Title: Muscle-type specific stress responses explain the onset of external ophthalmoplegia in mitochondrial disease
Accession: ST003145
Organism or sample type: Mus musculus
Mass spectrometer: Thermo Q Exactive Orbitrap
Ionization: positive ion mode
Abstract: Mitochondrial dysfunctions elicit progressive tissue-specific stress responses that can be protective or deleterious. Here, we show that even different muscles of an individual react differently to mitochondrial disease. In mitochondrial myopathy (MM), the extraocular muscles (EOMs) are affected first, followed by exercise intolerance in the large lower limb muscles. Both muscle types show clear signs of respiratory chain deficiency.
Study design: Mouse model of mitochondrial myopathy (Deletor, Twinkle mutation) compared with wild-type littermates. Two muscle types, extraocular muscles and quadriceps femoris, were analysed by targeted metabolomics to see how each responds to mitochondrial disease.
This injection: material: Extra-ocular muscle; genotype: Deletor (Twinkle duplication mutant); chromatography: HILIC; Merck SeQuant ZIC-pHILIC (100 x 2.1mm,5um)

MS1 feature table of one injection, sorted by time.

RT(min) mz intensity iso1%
10.07 165.031 7.8e4 -
10.09 541.190 3.0e5 -
10.09 109.076 1.4e5 -
10.09 142.123 1.2e5 -
10.09 230.043 9.8e4 -
10.11 301.068 3.8e5 -
10.11 120.091 1.6e5 -
10.11 187.096 1.3e5 -
10.11 205.107 1.1e5 -
10.11 103.050 1.1e5 -
10.11 67.029 9.4e4 -
10.11 138.091 7.6e4 -
10.13 256.093 4.8e5 15
10.13 95.060 2.4e5 -
10.13 320.102 1.3e5 -
10.13 214.180 1.0e5 -
10.13 171.089 8.8e4 -
10.13 99.092 8.5e4 -
10.13 304.126 7.6e4 -
10.15 241.117 1.5e6 -
10.15 102.055 1.3e6 -
10.15 74.060 1.1e6 -
10.15 88.076 9.4e5 -
10.15 132.066 4.7e5 -
10.15 224.103 4.3e5 -
10.15 241.146 4.2e5 -
10.15 121.570 4.1e5 -
10.15 279.086 4.0e5 -
10.15 96.068 3.8e5 -
10.15 118.082 2.9e5 -
10.15 153.066 2.8e5 -
10.15 180.113 2.3e5 -
10.15 241.109 1.9e5 -
10.15 126.103 1.3e5 -
10.15 150.103 9.4e4 -
10.15 125.060 7.8e4 -
10.17 197.140 1.1e6 12
10.17 189.087 7.2e5 12
10.17 168.113 7.1e5 -
10.17 60.281 2.1e5 -
10.17 194.092 2.0e5 -
10.17 159.051 1.8e5 -
10.17 338.341 1.6e5 -
10.17 169.086 1.3e5 -
10.17 179.129 1.2e5 -
10.17 171.138 8.9e4 -
10.17 235.154 7.9e4 -
10.19 481.252 1.7e6 20
10.19 263.111 6.1e5 14
10.19 434.207 1.7e5 -
10.19 128.057 1.4e5 -
10.19 182.024 1.2e5 -
10.19 143.107 1.0e5 -
10.19 240.732 9.0e4 -
10.19 210.197 8.4e4 -
10.21 124.087 3.7e5 -
10.21 331.002 1.6e5 -
10.21 256.165 1.4e5 -
10.21 206.102 1.1e5 -
10.21 203.223 9.8e4 -
10.21 244.191 9.1e4 -
10.21 233.149 8.6e4 -
10.21 135.055 8.4e4 -
10.23 241.140 9.8e5 -
10.23 176.128 6.8e5 -
10.23 171.065 1.5e5 -
10.23 265.085 1.2e5 -
10.23 163.075 8.9e4 -
10.23 127.087 8.0e4 -
10.25 117.066 6.4e5 -
10.25 198.097 1.7e5 -
10.25 205.068 1.2e5 -
10.25 212.118 1.1e5 -
10.25 189.076 1.0e5 -
10.25 358.197 1.0e5 -
10.25 384.150 1.0e5 -
10.25 142.086 1.0e5 -
10.25 125.071 9.0e4 -
10.25 192.050 8.8e4 -
10.27 188.103 9.1e5 7
10.27 134.081 9.0e5 7
10.27 166.086 5.1e5 18
10.27 366.144 4.1e5 -
10.27 491.158 1.0e5 -
10.27 171.076 1.0e5 -
10.27 143.082 8.8e4 -
10.29 205.118 7.5e5 -
10.29 204.098 2.4e5 -
10.29 254.139 1.1e5 -
10.29 288.253 1.1e5 -
10.29 156.077 8.8e4 -
10.29 247.129 7.8e4 -
10.31 187.108 3.2e5 -
10.31 159.076 2.3e5 -
10.31 174.149 1.9e5 -
10.31 219.109 1.2e5 -
10.31 431.141 1.0e5 -
10.31 163.071 8.3e4 -
10.33 88.076 9.5e5 -
10.33 108.011 6.1e5 -
10.33 56.050 5.3e5 -
10.33 122.070 3.8e5 -
10.33 331.153 2.5e5 -
10.33 487.279 2.4e5 31
10.33 161.092 2.4e5 -
10.33 121.063 1.7e5 -
10.33 337.079 1.5e5 -
10.33 115.123 1.4e5 -
10.33 345.188 1.3e5 -
10.33 230.079 1.2e5 -
10.33 246.181 1.2e5 -
10.33 149.100 9.6e4 -
10.33 152.071 8.6e4 -
10.33 239.123 7.6e4 -
10.35 191.103 1.5e6 8
10.35 149.023 1.9e5 -
10.35 84.044 1.7e5 -
10.35 193.134 1.7e5 -
10.35 216.123 1.1e5 -
10.35 441.155 1.0e5 -
10.37 194.085 2.1e6 -
10.37 214.091 1.7e6 -
10.37 120.069 3.8e5 -
10.37 120.061 3.3e5 -
10.37 175.071 3.2e5 -
10.37 138.600 3.0e5 -
10.37 174.076 2.1e5 -
10.37 284.066 1.6e5 -
10.37 298.097 8.7e4 -
10.37 158.118 7.7e4 -
10.39 233.113 4.2e5 -
10.39 223.092 1.3e5 -
10.39 258.181 9.0e4 -
10.41 246.022 4.8e5 -
10.41 329.005 4.1e5 -
10.41 214.099 3.2e5 -
10.41 230.044 3.1e5 -
10.41 401.215 2.8e5 -
10.41 332.147 2.3e5 -
10.41 370.095 2.3e5 -
10.41 138.066 2.2e5 -
10.41 419.315 1.2e5 -
10.41 309.129 1.2e5 -
10.41 306.264 1.1e5 -
10.41 212.149 1.1e5 -
10.41 391.284 8.0e4 -
10.42 126.017 1.5e6 -
10.42 495.109 1.1e6 -
10.42 146.980 7.1e5 -
10.42 170.058 6.1e5 -
10.42 146.081 5.5e5 -
10.42 148.004 4.7e5 -
10.42 330.010 3.7e5 -
10.42 163.978 2.7e5 -
10.42 173.092 2.4e5 -
10.42 183.102 2.0e5 -
10.42 128.071 1.6e5 -
10.42 84.081 1.4e5 -
10.44 144.982 1.1e6 -
10.44 206.048 1.1e6 -
10.44 314.032 2.3e5 -
10.44 196.080 1.2e5 -
10.46 559.158 1.5e6 20
10.46 620.124 4.3e5 -
10.46 86.096 3.0e5 -
10.46 229.085 2.1e5 -
10.50 257.998 6.5e5 -
10.50 362.084 3.5e5 -
10.50 70.065 1.9e5 -
10.52 124.999 1.6e6 11
10.52 104.107 1.1e6 -
10.52 598.099 8.8e5 -
10.52 171.080 4.2e5 -
10.54 253.041 1.6e6 -
10.54 258.217 8.7e5 50
10.54 71.073 6.0e5 -
10.54 80.964 5.6e5 -
10.54 171.149 4.9e5 -
10.54 60.081 2.1e5 -
10.56 519.095 1.7e6 -
10.56 258.136 7.7e5 -
10.56 473.085 7.5e5 -
10.56 69.563 5.7e5 -
10.56 688.588 4.8e5 -
10.56 57.565 4.6e5 -
10.56 151.097 4.4e5 -
10.58 104.107 1.9e6 -
10.58 562.082 1.3e6 -
10.58 753.090 1.0e6 -
10.58 633.153 8.8e5 -
10.58 86.096 7.4e5 -
10.58 504.063 5.8e5 -
10.58 723.113 5.8e5 -
10.58 262.103 5.8e5 -
10.58 64.969 2.6e5 -
10.60 768.121 2.1e6 71
10.60 437.067 1.3e6 -
10.60 508.139 1.3e6 -
10.60 64.526 1.3e6 -
10.60 58.065 1.3e6 -
